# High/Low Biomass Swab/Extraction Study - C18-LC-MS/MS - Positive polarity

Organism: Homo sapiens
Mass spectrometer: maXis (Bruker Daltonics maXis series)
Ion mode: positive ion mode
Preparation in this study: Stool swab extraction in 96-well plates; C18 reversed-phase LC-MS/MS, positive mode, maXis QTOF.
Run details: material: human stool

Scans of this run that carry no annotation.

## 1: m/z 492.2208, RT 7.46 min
261.1103:100 254.1125:32 289.1600:23 183.1325:21 226.9506:21 90.9728:21 155.1803:20 184.8936:19 230.0841:19 239.1588:19 217.0828:18 356.9784:18 158.9632:18 475.8206:17 452.3132:17 427.0480:17 242.9308:15 255.1094:15 347.1895:15 395.1633:15 422.9861:15 289.1059:14

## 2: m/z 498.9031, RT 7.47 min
226.9522:100 261.1095:83 254.0990:66 267.1551:65 113.0728:54 496.3070:46 224.0761:46 268.1813:46 90.9790:45 186.1086:45 241.2326:43 235.1236:40 267.0007:39 334.9265:37 362.9290:34 365.1312:33 286.1723:32 250.1544:32 262.1112:32 416.2498:32 497.2404:31 158.9647:30

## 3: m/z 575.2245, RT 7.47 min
337.1079:100 338.1073:50 261.1141:38 365.1331:30 346.8192:24 259.1551:21 255.2269:20 295.3117:20 301.2055:20 98.9219:19 373.2254:18 104.9900:17 226.9545:17 439.8712:17 291.2497:16 333.2004:16 443.3181:16 283.8932:15 302.9972:15 315.2310:15 175.9506:15 241.0103:15

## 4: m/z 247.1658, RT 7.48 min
124.0868:100 101.0590:31 205.1495:31 190.1177:29 172.0950:26 97.0717:26 186.1153:26 188.1218:24 206.1360:24 181.9852:24 199.9769:24 80.9473:22 148.0880:20 173.1006:20 200.0894:20 125.0884:19 247.1637:19 232.2088:18 124.0410:18 189.1075:17 231.1949:17 204.1313:15

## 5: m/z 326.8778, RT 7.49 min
325.3212:100 325.1958:79 158.9663:66 261.1140:64 90.9753:41 175.1286:39 308.3058:37 157.1329:35 233.0609:32 137.0954:30 325.2816:30 129.0574:29 120.9844:29 258.9948:28 91.0391:27 121.0675:27 151.1228:27 260.0838:27 118.9765:25 285.9131:25 205.1267:25 114.0854:24

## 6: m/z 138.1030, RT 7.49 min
138.1011:100 120.0393:31 96.0811:23 118.9700:23 84.9122:22

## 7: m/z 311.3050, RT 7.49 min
80.9509:100 209.1153:96 95.0839:86 254.0908:74 173.1006:70 226.9502:70 147.0181:69 90.9746:68 309.1969:68 309.2303:66 177.0519:65 293.2085:65 115.0836:64 309.2827:62 242.8469:61 233.1368:58 228.1698:57 239.0940:56 242.9275:56 309.1678:56 240.1435:55 107.9646:53

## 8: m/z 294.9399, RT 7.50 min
90.9761:100 226.9516:92 158.9646:88 249.1566:54 107.1170:31 186.1007:31 293.2710:31 215.1581:30 128.0652:29 191.0477:29 266.1622:28 261.1841:27 267.1329:25 125.1325:24 254.1290:24 176.9721:24 247.2439:24 250.1347:22 200.1311:22 183.1372:21 293.3051:21 218.1607:20

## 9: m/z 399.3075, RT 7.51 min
399.3081:100 323.7407:15 383.3202:14 191.0065:13 190.0789:12 172.1361:11 230.0139:11 187.1191:11 397.1937:11 330.0457:11 232.9025:10 315.1910:10 332.1041:10 158.9646:10 261.1088:10 334.2161:10 128.9532:9 199.0974:9 218.0902:9 297.0934:9 262.1153:9 288.9561:9

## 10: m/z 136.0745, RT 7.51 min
136.0768:100 136.0839:59 135.0033:27 136.1148:27 135.0934:19 136.0184:14

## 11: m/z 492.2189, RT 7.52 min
261.1115:100 172.0978:66 262.1223:49 254.1010:46 490.3041:31 231.0704:28 288.9494:27 218.9189:27 447.9836:27 128.9578:26 265.1382:26 169.1134:25 430.9791:25 174.9414:24 490.3657:23 164.9202:23 337.1083:22 353.0400:22 158.9872:22 151.0836:21 375.2279:21 255.1021:21

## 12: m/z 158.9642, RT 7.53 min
90.9766:100 91.8908:14

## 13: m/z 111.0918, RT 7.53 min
111.0916:100 94.0532:16 93.0436:7

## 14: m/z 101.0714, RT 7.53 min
101.0722:100 80.7719:29 88.0252:18

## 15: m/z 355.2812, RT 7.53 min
355.2829:100 353.3549:35 218.9197:21 90.9752:16 285.0692:10 254.1092:9 193.0922:9 227.2092:9 300.1063:9 125.1370:8 175.0334:7 286.9656:7 147.1142:7 219.0337:7 219.0661:7 226.9455:7 285.1397:7 132.0878:7 341.1320:7 158.9646:7 271.2136:7 195.1420:7

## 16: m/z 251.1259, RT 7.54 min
251.1223:100 172.0960:64 184.8876:58 136.0797:37 196.0569:31 89.9250:30 182.0840:29 86.9207:26 185.8865:25 131.0797:25 202.1189:25 80.9453:23 210.1194:21 233.0907:19 191.1109:18 210.0733:17

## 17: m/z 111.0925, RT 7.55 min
111.0917:100 105.0958:13 97.0090:13

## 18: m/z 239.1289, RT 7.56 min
239.1308:100 172.0968:83 91.0581:48 163.0751:43 117.0929:38 194.0995:35 171.0897:31 180.0725:28

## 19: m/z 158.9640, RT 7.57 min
90.9773:100 158.9643:21 158.9680:19 100.0757:17 91.0995:13 121.8779:6

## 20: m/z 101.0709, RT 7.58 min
101.0717:100 82.9357:21

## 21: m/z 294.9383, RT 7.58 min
226.9509:100 90.9758:56 158.9630:41 254.0963:20 95.0875:15 248.2420:14 225.1161:14 265.2514:14 122.9557:13 237.1267:13 293.1718:12 149.0860:12 172.0919:12 228.1300:11 249.1449:10 254.1438:10 293.2194:10 159.9662:9 212.0980:9 293.1428:9 253.1432:9 227.0322:9

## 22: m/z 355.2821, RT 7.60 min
355.2823:100 353.3498:52 220.9978:14 316.1978:13 158.9571:12 338.3441:11 216.2034:11 193.0093:11 353.1558:11 101.0707:11 247.2001:11 352.1515:10 218.9227:10 227.9620:10 309.2933:10 292.0704:10 339.2435:10 310.0797:9 353.1969:9 196.2406:9 261.1006:8 294.2797:8

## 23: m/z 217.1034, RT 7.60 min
90.9751:100 80.9471:99 158.0847:76 82.9460:67 176.1162:51 148.9793:37 136.0634:35 174.1271:31 101.0587:24 175.9605:24 187.1110:16 164.8896:5

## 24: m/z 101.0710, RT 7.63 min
101.0701:100 90.7868:15 87.1248:6

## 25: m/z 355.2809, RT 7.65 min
355.2826:100 353.3510:25 90.9744:14 280.3157:10 221.0864:9 344.0908:9 218.9188:9 217.0850:9 162.1059:9 80.9471:8 164.0787:8 353.1857:8 87.0431:8 158.9671:8 311.2010:8 82.9448:7 125.1459:7 224.2252:7 185.9027:7 175.0361:7 294.2797:7 205.0835:7

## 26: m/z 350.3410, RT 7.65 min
350.3430:100 148.9817:16 226.9512:15 333.3039:13 109.1015:9 151.1005:9 205.2002:9 95.0837:9 309.2085:9 141.1307:8 216.1625:8 331.3147:8 96.9207:7 289.9709:7 291.1876:7 271.1317:7 90.0910:7 216.9729:7 96.0126:7 177.1387:7 217.0755:7 266.1719:7

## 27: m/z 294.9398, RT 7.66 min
226.9522:100 158.9639:86 90.9768:39 227.9557:25 183.0058:20 98.8960:16 113.0198:16 237.1397:16 218.1612:16 250.1447:15 228.9603:15 188.0781:14 221.0722:13 91.1169:13 248.1394:13 249.1525:13 278.1735:12 280.2132:12 174.1092:11 172.0976:11 151.1106:11 200.0866:10

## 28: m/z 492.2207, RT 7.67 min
261.1077:100 189.0419:44 261.1622:40 489.3328:40 172.1030:39 133.0839:38 228.9572:36 161.0192:35 230.1139:35 262.1624:35 289.9310:34 291.1510:34 158.1088:34 226.9507:33 445.2830:32 232.9121:32 265.1324:32 301.8904:32 254.1021:31 449.3911:31 173.0993:30 414.1103:30

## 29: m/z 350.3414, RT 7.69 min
350.3417:100 151.0959:19 226.9491:17 334.3369:13 248.1568:12 266.1336:12 304.8268:11 179.1772:11 251.1614:10 311.1316:10 216.9412:10 233.0396:9 325.7586:9 95.0858:9 256.0340:9 304.3098:9 80.9437:9 249.2179:9 107.0843:9 322.3336:9 334.2024:9 186.1114:9

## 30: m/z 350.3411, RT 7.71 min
350.3409:100 218.0204:23 85.0754:22 231.0742:20 254.1005:19 321.3150:19 321.8272:16 151.1010:16 216.9270:15 155.1282:15 310.0247:15 89.0620:15 142.1225:15 205.0756:14 158.9710:14 166.1281:14 184.9801:14 80.9491:13 177.1684:13 294.1204:13 333.2948:13 148.9696:12

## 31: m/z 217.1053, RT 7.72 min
217.1082:100 80.9500:38 90.9785:29 101.0610:22 158.0800:16 198.0754:15 144.1038:14 148.9337:14 172.0769:13 162.1013:12 193.9779:11 82.9469:10

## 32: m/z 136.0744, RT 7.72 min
107.0721:100 77.0389:96

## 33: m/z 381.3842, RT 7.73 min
337.3138:100 133.0886:81 381.3864:76 171.1341:75 199.1738:75 338.3648:75 152.1145:72 233.0823:71 338.1067:67 90.0630:66 254.0466:65 296.1253:64 125.1441:63 377.9685:61 245.0736:60 379.2257:59 113.0621:57 305.2195:55 313.0003:55 210.1806:54 379.1483:53 180.8740:52

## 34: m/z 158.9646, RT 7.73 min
90.9759:100 108.9897:15 84.0807:14 131.1211:13 158.9660:11 141.0886:10 91.9597:6

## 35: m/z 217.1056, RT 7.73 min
217.1078:100 80.9489:39 87.0464:38 158.0825:32 200.1683:29 90.9761:27 174.1172:26 148.9312:26 101.0570:22 120.9844:21 137.0745:18 201.0976:18 176.0956:17 202.1195:16 82.9523:15 176.1299:13 175.1313:6

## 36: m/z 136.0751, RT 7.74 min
95.0568:100 119.0655:80 109.0769:76 94.0631:75 95.0723:57 96.0500:40 128.0836:36 129.1546:16 128.9875:15

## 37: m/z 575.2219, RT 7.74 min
337.1061:100 261.1085:48 338.1084:34 135.0061:33 350.1928:32 245.1140:25 163.0291:24 454.1075:23 163.0037:22 204.0604:21 249.1082:21 138.0563:20 217.0820:20 226.9475:20 268.9403:20 247.1040:19 399.2166:19 528.9976:19 255.1632:18 329.2453:18 306.1023:18 573.3901:18

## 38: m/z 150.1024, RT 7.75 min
150.1030:100 109.0760:39 80.9492:32 122.1484:28 111.0899:25 94.0612:21 107.9647:16

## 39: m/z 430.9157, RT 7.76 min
226.9513:100 362.9227:45 158.9617:38 365.1421:26 429.3190:21 227.9585:18 428.2272:18 90.9778:17 219.0224:16 231.0618:15 90.0610:14 293.9734:14 219.2137:13 428.3507:13 259.0074:13 193.0097:13 157.1926:13 355.2744:12 226.9962:12 127.1223:11 228.9542:11 261.1043:11

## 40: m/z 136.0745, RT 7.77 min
95.0618:100 109.0771:94 96.0518:78

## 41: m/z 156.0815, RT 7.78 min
156.0789:100 123.1414:21 97.0756:19 141.0508:14

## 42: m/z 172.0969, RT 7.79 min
172.1002:100 155.8371:30 157.0880:27 114.0940:26 100.0860:24 157.9764:21

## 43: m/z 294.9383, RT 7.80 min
226.9518:100 90.9770:81 158.9639:76 249.1445:47 227.9532:33 168.1789:29 293.1729:27 101.0628:25 228.0373:20 237.1087:19 254.0935:18 127.1087:18 209.1236:17 172.9774:16 195.1783:16 277.1461:13 227.0985:7 106.0272:4

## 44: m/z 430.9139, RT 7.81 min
429.3172:100 226.9539:98 362.9259:75 365.1443:61 158.9659:47 185.8920:34 228.9509:33 254.1030:32 270.2553:32 132.9874:32 315.0219:30 216.1218:29 160.9613:27 387.3638:27 428.3153:27 296.9861:26 428.2844:26 294.9409:26 316.2087:26 415.2596:26 300.1996:25 428.1116:25

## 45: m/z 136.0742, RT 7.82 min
90.0967:100 120.0674:65

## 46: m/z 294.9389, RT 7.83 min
226.9523:100 90.9768:94 158.9633:85 174.1035:34 227.9601:23 249.1451:22 99.8829:21 162.9981:21 199.1226:21 274.1585:21 127.0704:20 233.0846:19 254.2898:19 98.9195:18 255.1053:17 171.1465:16 254.0996:15 253.0991:13 158.8994:7 293.1689:6

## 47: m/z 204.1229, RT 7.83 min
204.1258:100 87.0451:51 101.0616:39 135.0911:31 102.0645:30 130.0849:26 149.0885:26 187.1083:26 149.1104:23 136.0797:22 186.0871:22 163.0946:22 168.0808:21 121.1000:20 162.0974:20 175.1334:20 162.9093:17 111.1147:15 163.9896:7

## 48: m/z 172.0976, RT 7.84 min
172.0962:100 87.0446:48

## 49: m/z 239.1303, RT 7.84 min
105.0341:100 125.0858:65 158.0783:55 117.0895:51 197.1217:49 172.0977:48 163.0878:47 179.1414:44 114.0958:42 159.0849:42 199.1002:35 173.0993:33 176.0924:29 198.1755:25 164.0736:24 237.2861:20 172.2172:13

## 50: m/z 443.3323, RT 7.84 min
443.3312:100 441.3195:30 315.0745:19 350.3554:18 199.1703:17 399.2568:17 177.0461:17 299.1599:17 158.9646:16 358.2140:16 427.2025:15 305.1351:15 172.0946:14 371.1643:14 241.0896:13 343.1584:13 441.2008:12 399.1478:12 215.0881:12 242.9207:12 333.1157:12 226.9485:11

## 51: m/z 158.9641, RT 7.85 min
90.9771:100 90.8664:20 125.1014:17 91.9823:14

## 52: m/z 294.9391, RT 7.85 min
226.9506:100 90.9765:56 158.9641:43 249.1461:17 125.1392:14 293.1791:13 158.0160:13 101.0567:12 210.8781:12 293.1576:11 173.0976:11 214.1416:10 278.1165:10 278.2558:10 254.0997:9 161.0217:8 279.1420:8 227.9500:8 261.1970:7 170.1311:7 226.9845:7 293.2404:7

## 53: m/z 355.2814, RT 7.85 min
355.2817:100 353.3539:39 111.0959:12 353.1222:12 282.2865:11 82.9448:10 226.9517:10 158.1110:9 219.0926:9 271.0532:9 284.9618:9 80.9489:9 125.0792:9 133.0859:9 158.9621:8 199.1844:8 193.0011:8 353.0886:8 217.9258:8 227.2152:8 151.0883:8 236.1910:8

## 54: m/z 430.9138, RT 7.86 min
226.9542:100 158.9623:56 362.9316:41 261.1038:31 365.1344:29 267.0030:28 222.1609:23 390.3353:23 297.1037:22 90.9764:21 245.1911:21 429.2781:20 429.1567:20 374.1619:20 203.0726:19 302.9096:19 124.0850:18 158.9822:18 362.0133:18 161.0167:18 366.1560:18 385.1948:18

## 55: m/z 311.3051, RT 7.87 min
311.3044:100 123.0771:39 200.0861:39 146.0839:38 89.0598:35 107.9685:32 242.9176:31 174.9307:30 175.0387:30 243.0412:30 309.1753:30 267.1362:29 226.9486:28 278.2491:28 268.1152:27 207.2101:27 296.1757:24 187.0920:23 216.1918:23 275.1998:22 244.1835:20 101.0587:18

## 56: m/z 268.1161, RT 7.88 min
268.1163:100 186.1148:51 172.0984:40 101.0618:28 186.1552:17 231.2370:14 198.0974:13 187.1330:13 249.1078:13 98.9830:11 97.1010:11 122.0933:11 172.0244:11 80.9472:10 213.1334:10 184.1046:10 194.0795:10 199.0023:10 87.0413:9 82.9793:9 112.0726:9 200.8605:9

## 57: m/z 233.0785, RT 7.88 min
233.0793:100 172.0969:71 87.0419:28 224.8064:26 191.0974:21 215.0491:21 171.0973:20 190.1367:20 150.0760:20 215.1409:20 133.0998:20 96.9208:19 173.1057:19 166.0944:19 175.0889:17 164.0916:17 191.9008:17 229.2038:15 124.8882:6 209.0346:4

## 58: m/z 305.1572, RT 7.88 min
305.1575:100 126.9630:12 181.0582:11 303.1445:10 130.0847:9 163.0009:9 158.9648:8 287.1445:8 135.0012:8 225.1523:8 265.1515:7 272.1151:7 277.1495:7 177.0675:7 202.0937:6 277.8152:6 303.1176:6 111.1002:6 138.9030:6 237.9790:5 262.1460:5 279.8203:4

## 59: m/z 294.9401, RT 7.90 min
226.9507:100 158.9654:96 90.9771:37 254.2810:36 126.1077:24 185.1287:22 227.9553:21 237.1061:21 293.1715:21 151.0398:19 184.9746:18 123.9237:18 107.0617:18 254.1003:18 265.2458:17 255.0488:17 161.0171:16 242.8810:16 229.1017:16 172.0950:15 222.1911:14 293.2139:13

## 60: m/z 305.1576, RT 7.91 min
305.1581:100 76.0751:11 263.0356:11 269.2141:10 91.0581:10 184.8934:10 251.1709:10 303.1612:9 171.1184:9 113.0621:9 131.0459:9 212.2320:8 207.1248:8 126.1044:8 214.8642:7 177.0890:7 219.1078:7 251.1457:7 262.1303:7 161.0499:6 265.1130:3 296.7104:3

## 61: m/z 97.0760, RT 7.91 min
97.0755:100

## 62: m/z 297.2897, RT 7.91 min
297.2903:100 283.1798:89 231.0952:66 158.9700:61 253.1662:60 249.1238:54 280.2632:52 90.9765:51 133.0885:50 226.9611:50 103.0413:49 254.2905:47 279.1427:47 182.0738:46 200.1204:46 252.8816:46 238.1573:45 227.9506:42 250.1479:42 161.0182:39 97.0991:38 257.1200:38

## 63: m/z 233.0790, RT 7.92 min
233.0801:100 172.0975:32 87.0452:17 124.0832:13 96.9269:12 190.9027:12 163.0012:12 214.1132:11 191.1171:11 161.1080:11 173.0979:10 216.1281:10 148.0446:10 88.0460:9 152.0851:9 151.0839:9 175.1077:8 87.0582:8 125.0707:8 194.1247:8 109.0707:7 192.9050:7
